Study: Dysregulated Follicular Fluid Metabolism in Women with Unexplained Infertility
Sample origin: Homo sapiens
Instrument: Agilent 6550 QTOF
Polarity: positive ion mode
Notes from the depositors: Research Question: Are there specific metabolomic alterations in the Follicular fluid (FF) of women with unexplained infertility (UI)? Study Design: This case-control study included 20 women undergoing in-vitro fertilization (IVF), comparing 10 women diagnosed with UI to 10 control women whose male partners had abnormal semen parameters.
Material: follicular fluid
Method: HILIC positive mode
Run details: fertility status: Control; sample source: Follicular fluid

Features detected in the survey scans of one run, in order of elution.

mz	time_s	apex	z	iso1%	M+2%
816.382	234	1.1e3	-	-	-
608.265	234	9.8e2	-	-	-
764.531	237	2.5e3	-	-	-
127.122	237	2.4e3	-	-	-
615.574	237	2.3e3	-	-	-
416.211	237	1.9e3	-	-	-
171.112	237	1.5e3	-	-	-
270.050	237	1.5e3	-	-	-
134.093	237	1.3e3	-	-	-
607.260	237	1.3e3	-	-	-
638.616	237	1.2e3	-	-	-
624.534	237	1.2e3	-	-	-
664.521	237	1.0e3	-	-	-
437.190	239	6.1e3	1	25	-
201.100	239	5.9e3	-	-	-
707.484	239	3.2e3	-	-	-
516.291	239	3.1e3	1	39	-
218.209	239	2.0e3	-	-	-
147.054	239	1.7e3	-	-	-
198.860	239	1.7e3	-	-	-
603.517	239	1.4e3	-	-	-
473.340	239	1.3e3	-	-	-
250.142	239	1.2e3	-	-	-
659.506	239	1.1e3	-	-	-
528.844	239	1.1e3	-	-	-
271.166	239	1.0e3	-	-	-
779.478	239	1.0e3	-	-	-
439.378	239	9.9e2	-	-	-
257.040	243	3.2e3	-	-	-
782.436	243	3.1e3	-	-	-
118.121	243	3.0e3	-	-	-
164.108	243	2.9e3	-	-	-
301.138	243	2.2e3	-	-	-
210.108	243	2.0e3	-	-	-
196.863	243	1.8e3	-	-	-
408.040	243	1.7e3	-	-	-
172.114	243	1.7e3	-	-	-
448.663	243	1.5e3	-	-	-
378.330	243	1.5e3	-	-	-
615.480	243	1.4e3	-	-	-
439.144	243	1.4e3	-	-	-
475.254	243	1.3e3	-	-	-
310.143	243	1.2e3	-	-	-
685.429	247	4.2e3	-	-	-
156.111	247	3.3e3	-	-	-
159.025	247	3.2e3	-	-	-
111.079	247	2.8e3	-	-	-
143.080	247	2.3e3	-	-	-
238.139	247	2.2e3	-	-	-
138.099	247	1.7e3	-	-	-
239.030	247	1.7e3	-	-	-
581.567	247	1.7e3	-	-	-
376.315	247	1.3e3	-	-	-
337.210	247	1.1e3	-	-	-
275.093	251	7.5e3	-	-	-
271.099	251	6.5e3	-	-	-
160.131	251	6.3e3	-	-	-
256.099	251	3.1e3	-	-	-
280.088	251	3.1e3	-	-	-
459.245	251	2.9e3	-	-	-
226.135	251	2.5e3	-	-	-
227.145	251	2.3e3	-	-	-
370.292	251	2.2e3	-	-	-
105.036	251	1.9e3	-	-	-
216.920	251	1.8e3	-	-	-
575.486	251	1.6e3	-	-	-
319.130	251	1.4e3	-	-	-
133.075	256	7.2e3	-	-	-
100.111	256	6.1e3	-	-	-
159.147	256	5.1e3	-	-	-
142.094	256	2.7e3	-	-	-
293.188	256	2.3e3	-	-	-
424.359	256	2.2e3	-	-	-
140.078	256	1.8e3	-	-	-
126.054	256	1.8e3	-	-	-
141.101	256	1.7e3	-	-	-
144.155	256	1.6e3	-	-	-
243.135	256	1.6e3	-	-	-
151.090	256	1.5e3	-	-	-
219.083	256	1.4e3	-	-	-
546.395	256	1.3e3	-	-	-
502.370	256	1.3e3	-	-	-
557.439	256	1.1e3	-	-	-
415.207	260	6.8e3	-	-	-
247.164	260	6.3e3	-	-	-
239.127	260	6.1e3	-	-	-
156.137	260	5.6e3	-	-	-
240.102	260	5.4e3	-	-	-
102.090	260	4.7e3	-	-	-
211.152	260	4.4e3	-	-	-
344.276	260	3.2e3	-	-	-
708.493	260	2.2e3	-	-	-
202.141	260	2.1e3	-	-	-
394.348	260	2.1e3	-	-	-
164.125	260	1.8e3	-	-	-
246.132	260	1.8e3	-	-	-
213.131	260	1.8e3	-	-	-
265.001	260	1.7e3	-	-	-
432.233	260	1.5e3	-	-	-
376.186	260	1.4e3	-	-	-
179.082	260	1.4e3	-	-	-
139.085	260	1.2e3	-	-	-
171.149	265	7.7e3	-	-	-
255.100	265	6.7e3	2	43	-
283.129	265	6.2e3	-	-	-
144.101	265	5.3e3	-	-	-
323.175	265	4.3e3	-	-	-
328.245	265	4.1e3	-	-	-
204.067	265	4.0e3	-	-	-
311.161	265	3.9e3	-	-	-
119.086	265	3.4e3	-	-	-
460.262	265	3.0e3	-	-	-
218.083	265	2.7e3	-	-	-
254.138	265	2.2e3	-	-	-
131.116	265	2.1e3	-	-	-
413.054	265	1.9e3	-	-	-
109.076	265	1.8e3	-	-	-
193.116	265	1.7e3	-	-	-
269.103	265	1.7e3	-	-	-
153.064	265	1.6e3	-	-	-
425.207	265	1.6e3	-	-	-
268.154	265	1.5e3	-	-	-
207.120	265	1.4e3	-	-	-
352.186	268	8.0e3	-	-	-
455.115	268	8.0e3	-	-	-
129.101	268	7.8e3	-	-	-
175.088	268	7.7e3	-	-	-
212.093	268	6.9e3	-	-	-
143.116	268	6.0e3	-	-	-
364.187	268	5.5e3	1	32	-
368.181	268	5.5e3	-	-	-
423.223	268	5.3e3	-	-	-
240.124	268	5.2e3	-	-	-
150.125	268	4.6e3	-	-	-
272.083	268	4.5e3	-	-	-
354.166	268	4.0e3	-	-	-
210.133	268	3.9e3	-	-	-
279.065	268	3.1e3	-	-	-
289.121	268	2.7e3	-	-	-
115.122	268	2.6e3	-	-	-
277.119	268	2.4e3	-	-	-
217.048	268	2.3e3	-	-	-
295.164	268	2.2e3	-	-	-
375.255	268	2.1e3	-	-	-
340.189	268	2.0e3	-	-	-
469.130	268	1.9e3	-	-	-
150.076	268	1.9e3	-	-	-
113.071	268	1.9e3	-	-	-
283.171	268	1.8e3	-	-	-
439.218	268	1.6e3	-	-	-
276.087	274	6.6e3	-	-	-
300.214	274	6.4e3	-	-	-
774.593	274	5.8e3	1	50	-
184.121	274	5.6e3	-	-	-
421.208	274	5.5e3	-	-	-
265.119	274	5.2e3	-	-	-
305.111	274	4.3e3	-	-	-
224.128	274	4.2e3	-	-	-
280.136	274	4.2e3	-	-	-
440.250	274	3.8e3	-	-	-
309.146	274	3.8e3	-	-	-
254.105	274	3.6e3	-	-	-
324.194	274	3.5e3	-	-	-
159.046	274	3.3e3	-	-	-
772.581	274	3.3e3	-	-	-
758.562	274	3.1e3	-	-	-
397.208	274	3.1e3	-	-	-
326.172	274	3.1e3	-	-	-
388.146	274	3.0e3	-	-	-
140.067	274	2.9e3	-	-	-
366.178	274	2.8e3	-	-	-
295.130	274	2.8e3	-	-	-
411.224	274	2.6e3	-	-	-
452.250	274	2.5e3	-	-	-
800.609	274	2.4e3	-	-	-
537.389	274	2.4e3	-	-	-
127.084	274	2.3e3	-	-	-
281.147	274	2.3e3	-	-	-
294.312	274	2.3e3	-	-	-
494.262	274	2.2e3	-	-	-
318.145	274	1.9e3	-	-	-
138.090	274	1.8e3	-	-	-
324.157	274	1.6e3	-	-	-
786.593	277	7.8e3	1	41	-
199.153	277	7.8e3	-	-	-
185.137	277	7.4e3	-	-	-
413.261	277	7.0e3	-	-	-
369.214	277	6.8e3	-	-	-
552.350	277	6.3e3	-	-	-
322.176	277	6.0e3	-	-	-
129.137	277	5.8e3	-	-	-
175.032	277	5.7e3	-	-	-
355.364	277	5.3e3	-	-	-
438.271	277	4.9e3	-	-	-
312.213	277	4.8e3	-	-	-
454.275	277	4.7e3	-	-	-
746.561	277	4.5e3	-	-	-
298.178	277	4.5e3	-	-	-
424.256	277	4.4e3	-	-	-
495.291	277	4.2e3	-	-	-
